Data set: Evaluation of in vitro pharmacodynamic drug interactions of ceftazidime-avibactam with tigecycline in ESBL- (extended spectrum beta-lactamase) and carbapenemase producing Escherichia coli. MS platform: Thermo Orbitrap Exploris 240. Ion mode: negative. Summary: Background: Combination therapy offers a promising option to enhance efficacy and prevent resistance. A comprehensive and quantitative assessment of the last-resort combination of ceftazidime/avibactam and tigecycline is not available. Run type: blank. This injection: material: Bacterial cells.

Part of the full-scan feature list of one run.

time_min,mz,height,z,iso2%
0.91,280.9378,3.8e4,-,-
0.91,268.2365,3.6e4,-,-
0.91,233.9244,3.5e4,-,-
0.91,119.0351,3.2e4,-,-
0.91,278.0006,3.1e4,-,-
0.92,208.9347,1.4e6,-,-
0.92,210.9318,5.5e5,-,-
0.92,173.0044,1.9e5,-,-
0.92,166.9839,1.5e5,-,-
0.92,165.0195,8.5e4,-,-
0.92,222.9681,5.8e4,-,-
0.92,168.8364,5.3e4,-,-
0.92,215.0329,5.1e4,-,-
0.92,382.5510,4.8e4,-,-
0.92,190.8595,4.1e4,-,-
0.92,251.9813,3.5e4,-,-
0.92,212.9286,3.4e4,-,-
0.92,187.0100,3.4e4,-,-
0.92,283.0286,2.7e4,-,-
0.92,189.0896,2.6e4,-,-
0.93,209.9343,1.3e5,1,38
0.93,175.0014,7.3e4,-,-
0.93,128.0355,2.6e4,-,-
0.94,116.9072,1.1e6,-,-
0.94,286.9121,3.4e5,-,-
0.94,156.9910,2.8e5,-,-
0.94,232.9248,2.0e5,-,-
0.94,288.9090,1.4e5,-,-
0.94,287.9116,5.8e4,-,-
0.94,328.9591,2.9e4,-,-
0.97,158.9393,8.0e4,-,-
0.98,119.0171,2.5e5,-,-
0.98,272.8833,9.8e4,-,-
0.98,235.9537,7.8e4,-,-
0.98,415.3071,4.2e4,-,-
0.99,313.9312,5.0e4,-,-
1.03,141.0171,1.3e6,-,-
1.04,61.0182,1.9e6,-,-
1.04,155.0019,6.2e5,-,-
1.08,192.9115,7.6e4,-,-
1.08,196.9028,4.1e4,-,-
1.10,236.9530,2.6e5,-,-
1.12,237.9530,3.8e4,-,-
1.13,194.9060,1.6e6,-,-
1.16,65.0146,4.2e5,-,-
1.16,195.9060,2.2e5,1,-
1.17,304.9792,6.5e4,1,-
1.18,106.0411,1.5e6,1,-
1.18,145.0522,8.3e4,-,-
1.18,144.0569,2.7e4,-,-
1.18,90.0098,2.6e4,-,-
1.19,65.0146,4.6e5,-,-
1.23,330.9191,4.8e4,-,-
1.24,92.9281,1.9e5,-,-
1.24,119.9471,1.5e5,-,-
1.24,94.9251,1.4e5,-,-
1.24,160.9357,7.2e4,-,-
1.24,108.9020,6.6e4,-,-
1.24,121.9442,5.5e4,-,-
1.24,110.8991,4.0e4,-,-
1.24,135.9211,2.9e4,-,-
1.24,450.3593,2.7e4,-,-
1.25,155.0019,1.6e6,-,-
1.25,65.0146,6.1e5,-,-
1.25,146.9661,2.5e5,-,-
1.25,330.1658,6.9e4,-,-
1.25,355.1880,5.3e4,-,-
1.25,131.0361,4.5e4,-,-
1.25,276.9779,3.3e4,-,-
1.25,422.3283,3.2e4,-,-
1.26,116.9286,1.1e6,-,-
1.26,130.9574,7.4e4,-,-
1.26,62.9854,2.9e4,-,-
1.26,132.9466,2.7e4,-,-
1.27,186.9737,1.1e5,-,-
1.27,254.9611,1.1e5,-,-
1.27,408.8796,7.2e4,-,-
1.27,108.9964,6.6e4,-,-
1.27,138.9877,5.9e4,-,-
1.27,76.9700,5.5e4,-,-
1.27,169.0176,4.9e4,-,-
1.27,432.9158,4.6e4,-,-
1.27,227.0051,4.2e4,-,-
1.27,121.0139,4.0e4,-,-
1.27,270.9352,3.3e4,-,-
1.27,691.5107,3.2e4,-,-
1.27,223.0201,2.7e4,-,-
1.28,119.0171,9.4e5,-,-
1.28,83.0251,8.1e5,-,-
1.28,154.9475,5.1e5,-,-
1.28,314.9280,4.1e5,-,-
1.28,257.9608,3.9e5,-,-
1.28,293.1798,3.8e5,-,-
1.28,100.9337,2.7e5,-,-
1.28,328.1688,2.6e5,1,-
1.28,316.9823,2.4e5,-,-
1.28,253.1115,1.8e5,-,-
1.28,173.9576,1.7e5,-,-
1.28,166.9839,1.6e5,-,-
1.28,246.9404,1.6e5,-,-
1.28,336.8987,1.4e5,-,-
1.28,270.9769,1.3e5,-,-
1.28,298.1298,1.2e5,-,-
1.28,330.9020,1.1e5,-,-
1.28,165.0411,9.3e4,-,-
1.28,398.9315,8.9e4,-,-
1.28,416.9420,8.0e4,-,-
1.28,156.0053,6.7e4,-,-
1.28,276.9316,5.8e4,-,-
1.28,492.8825,5.5e4,-,-
1.28,250.9817,5.4e4,-,-
1.28,295.8880,4.4e4,-,-
1.28,257.2398,4.0e4,-,-
1.28,254.9067,4.0e4,-,-
1.28,343.0527,3.8e4,-,-
1.28,217.0031,3.4e4,-,-
1.28,278.9974,3.3e4,-,-
1.28,474.8542,2.8e4,-,-
1.29,292.8916,1.8e6,-,-
1.29,310.9022,1.4e6,-,-
1.29,196.9945,9.5e5,1,8
1.29,334.9387,7.4e5,-,-
1.29,94.9807,5.5e5,-,-
1.29,233.9244,5.3e5,1,-
1.29,292.9460,5.3e5,-,-
1.29,234.9216,3.4e5,-,-
1.29,293.8912,3.3e5,-,-
1.29,374.8951,2.4e5,1,-
1.29,239.1263,2.1e5,-,-
1.29,294.8883,2.1e5,-,-
1.29,208.9347,1.9e5,-,-
1.29,434.8617,1.8e5,-,-
1.29,197.9940,1.0e5,-,-
1.29,476.9085,9.9e4,-,-
1.29,114.9342,8.5e4,-,-
1.29,381.2322,7.9e4,-,-
1.29,274.9719,7.5e4,-,-
1.29,392.9057,7.3e4,-,-
1.29,198.9545,6.9e4,-,-
1.29,332.8844,6.4e4,-,-
1.29,140.9863,5.9e4,-,-
1.29,363.1851,5.7e4,-,-
1.29,211.0101,5.0e4,-,-
1.29,130.0875,5.0e4,-,-
1.29,317.9818,4.9e4,-,-
1.29,313.8987,4.7e4,-,-
1.29,295.1583,4.4e4,-,-
1.29,363.0011,4.3e4,-,-
1.29,131.0715,3.9e4,-,-
1.29,156.9124,3.5e4,-,-
1.30,130.9443,1.8e5,-,-
1.30,239.0598,1.5e5,-,-
1.30,174.9549,1.2e5,-,-
1.30,358.9753,9.6e4,-,-
1.30,178.9839,9.0e4,-,-
1.30,294.9428,5.5e4,-,-
1.30,295.2279,4.6e4,-,-
1.30,183.1028,3.3e4,-,-
1.30,318.9792,3.2e4,-,-
1.30,718.5295,3.1e4,-,-
1.31,265.1480,1.6e6,1,5
1.31,179.0383,5.2e5,-,-
1.31,309.1744,4.5e5,1,-
1.31,223.0284,1.1e5,-,-
1.31,258.9211,8.1e4,-,-
1.31,210.9318,7.5e4,-,-
1.31,115.0402,5.7e4,-,-
1.31,425.2584,5.6e4,-,-
1.31,281.9971,4.4e4,-,-
1.32,101.0609,1.6e6,-,-
1.32,353.2009,3.2e5,1,-
1.32,255.1003,1.7e5,-,-
1.32,230.1048,1.6e5,-,-
1.32,226.1099,1.4e5,-,-
1.32,170.0474,1.3e5,-,-
1.32,226.0847,1.3e5,-,-
1.32,293.9455,8.0e4,-,-
1.32,175.0991,6.9e4,-,-
1.32,199.0820,6.2e4,-,-
1.32,187.0983,6.1e4,-,-
1.32,217.0844,5.4e4,-,-
1.32,311.2956,4.5e4,-,-
1.33,107.0364,1.4e6,1,-
1.33,235.1215,1.9e5,-,-
1.33,338.9645,1.8e5,-,-
1.33,249.1497,1.4e5,-,-
1.33,178.0624,7.9e4,-,-
1.33,394.9058,7.5e4,-,-
1.33,458.8979,6.7e4,-,-
1.33,450.8357,6.2e4,-,-
1.33,317.9275,6.1e4,-,-
1.33,106.0378,4.6e4,-,-
1.33,436.8586,4.2e4,-,-
1.33,283.0312,3.7e4,-,-
1.33,660.4554,3.6e4,-,-
1.34,109.0408,1.5e6,-,-
1.34,92.0255,1.5e6,-,-
1.34,91.0302,1.5e6,-,-
1.34,131.0364,1.4e6,-,-
1.34,133.0521,1.4e6,1,4
